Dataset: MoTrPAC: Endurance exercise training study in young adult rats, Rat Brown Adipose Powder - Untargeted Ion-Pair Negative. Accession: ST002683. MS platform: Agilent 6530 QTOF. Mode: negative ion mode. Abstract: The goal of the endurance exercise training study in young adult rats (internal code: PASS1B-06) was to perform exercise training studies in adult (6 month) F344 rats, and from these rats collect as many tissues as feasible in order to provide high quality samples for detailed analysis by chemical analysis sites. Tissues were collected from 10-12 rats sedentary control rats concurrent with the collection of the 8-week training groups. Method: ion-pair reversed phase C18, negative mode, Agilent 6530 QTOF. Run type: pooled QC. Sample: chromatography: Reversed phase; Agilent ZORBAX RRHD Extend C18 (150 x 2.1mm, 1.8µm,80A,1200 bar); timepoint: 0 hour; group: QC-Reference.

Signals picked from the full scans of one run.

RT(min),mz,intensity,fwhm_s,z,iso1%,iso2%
16.03,755.307,3.4e4,11,1,35,-
16.03,667.355,2.0e4,8,1,37,11
16.03,293.249,8.0e3,6,1,31,-
16.05,778.597,1.6e5,6,1,49,12
16.05,840.285,4.2e4,12,1,31,9
16.05,925.262,2.7e4,13,1,34,-
16.05,860.600,2.3e4,6,1,51,19
16.05,863.575,1.2e4,7,1,55,20
16.05,583.470,9.2e3,4,-,-,-
16.07,255.233,4.8e6,6,1,15,2
16.07,511.474,4.1e5,6,1,33,7
16.07,533.455,1.3e5,7,1,36,8
16.07,340.210,1.2e5,7,1,19,3
16.07,1010.240,2.1e4,13,1,36,13
16.07,419.239,1.7e4,7,1,27,-
16.08,337.236,1.5e5,7,1,19,3
16.08,615.458,2.8e4,5,1,35,11
16.08,422.214,1.9e4,7,1,20,5
16.08,1095.217,1.6e4,14,1,33,11
16.08,1180.195,1.4e4,14,1,29,12
16.08,811.677,1.3e4,5,1,58,16
16.08,618.432,1.2e4,6,1,32,9
16.08,425.188,8.5e3,7,1,22,-
16.10,437.144,1.2e4,7,1,18,40
16.13,559.471,2.4e4,4,1,37,11
16.15,537.489,3.6e4,4,1,40,10
16.18,331.265,2.3e5,6,1,25,4
16.18,635.502,3.3e4,5,1,43,11
16.18,804.613,2.4e4,7,1,52,19
16.18,416.242,9.5e3,6,1,27,-
16.20,281.249,6.6e6,7,1,19,2
16.20,563.505,5.8e5,7,1,39,9
16.20,585.487,2.4e5,7,1,39,9
16.20,363.252,1.8e5,8,1,24,3
16.20,366.227,1.7e5,9,1,22,4
16.20,667.490,4.1e4,7,1,48,11
16.20,889.724,2.7e4,7,1,58,18
16.20,448.229,2.4e4,9,1,27,5
16.20,413.268,1.1e4,5,1,26,-
16.22,670.465,1.9e4,7,1,40,11
16.22,445.255,1.9e4,8,1,27,-
16.22,463.160,1.7e4,10,1,22,35
16.22,451.204,1.3e4,9,1,24,-
16.22,971.728,8.2e3,6,1,53,18
16.30,464.315,3.8e4,6,1,31,7
16.33,1166.697,1.2e4,41,-,-,-
16.35,269.249,7.3e4,6,1,19,2
16.37,656.832,2.0e4,77,1,7,-
16.38,486.876,1.9e4,86,-,-,-
16.40,826.787,1.9e4,44,1,7,-
16.40,996.742,1.5e4,43,1,13,-
16.40,1081.720,1.4e4,43,-,-,-
16.42,741.809,1.8e4,85,1,6,10
16.42,445.369,1.6e4,6,1,31,7
16.43,307.265,3.0e5,7,1,22,3
16.43,392.242,2.2e4,7,1,19,-
16.43,911.764,1.7e4,45,-,-,-
16.45,470.262,2.7e4,7,1,37,16
16.45,571.854,2.0e4,86,1,6,-
16.45,389.268,1.9e4,6,1,28,-
16.52,978.595,4.7e4,5,1,67,24
16.52,915.599,2.5e4,6,1,68,24
16.53,269.249,1.1e5,6,1,21,2
16.53,351.252,1.1e4,6,1,35,-
16.53,354.226,1.0e4,6,1,22,-
16.65,295.264,4.3e4,7,1,20,4
16.73,417.323,1.5e4,7,1,23,-
16.75,59.014,1.4e4,43,-,-,-
16.83,614.355,7.7e4,7,1,33,9
16.83,551.359,5.3e4,6,1,39,8
16.83,636.337,1.7e4,6,1,40,9
16.83,806.291,8.7e3,6,1,47,13
16.83,721.314,8.4e3,7,1,40,-
16.85,283.264,5.2e4,6,1,20,3
16.86,863.578,1.4e4,31,-,-,-
16.91,640.370,1.4e4,7,1,39,11
16.91,577.375,9.2e3,7,1,44,-
17.05,283.265,2.3e6,7,1,20,2
17.05,567.536,1.7e5,6,1,37,7
17.05,368.242,1.0e5,7,1,23,3
17.05,365.267,9.1e4,8,1,21,4
17.05,589.518,6.5e4,6,1,42,10
17.05,951.897,2.8e4,9,1,81,35
17.05,447.271,1.1e4,8,1,33,-
17.05,671.521,9.8e3,6,1,42,-
17.05,465.176,9.5e3,8,1,23,50
17.06,450.245,1.5e4,8,1,30,-
17.06,985.831,1.3e4,8,1,65,22
17.11,593.552,1.3e4,5,1,47,-
17.13,615.534,1.1e4,5,1,40,-
17.15,309.281,5.0e5,7,1,22,3
17.15,391.284,3.0e4,7,1,24,-
17.16,394.258,3.1e4,7,1,26,4
17.16,977.913,1.3e4,7,1,73,40
17.16,619.568,1.2e4,5,1,53,-
17.16,641.551,9.7e3,5,1,40,-
17.23,409.312,8.6e3,8,1,35,-
17.30,463.289,1.0e4,7,1,30,-
17.36,885.576,9.9e3,19,-,-,-
17.40,297.280,2.6e4,7,1,26,-
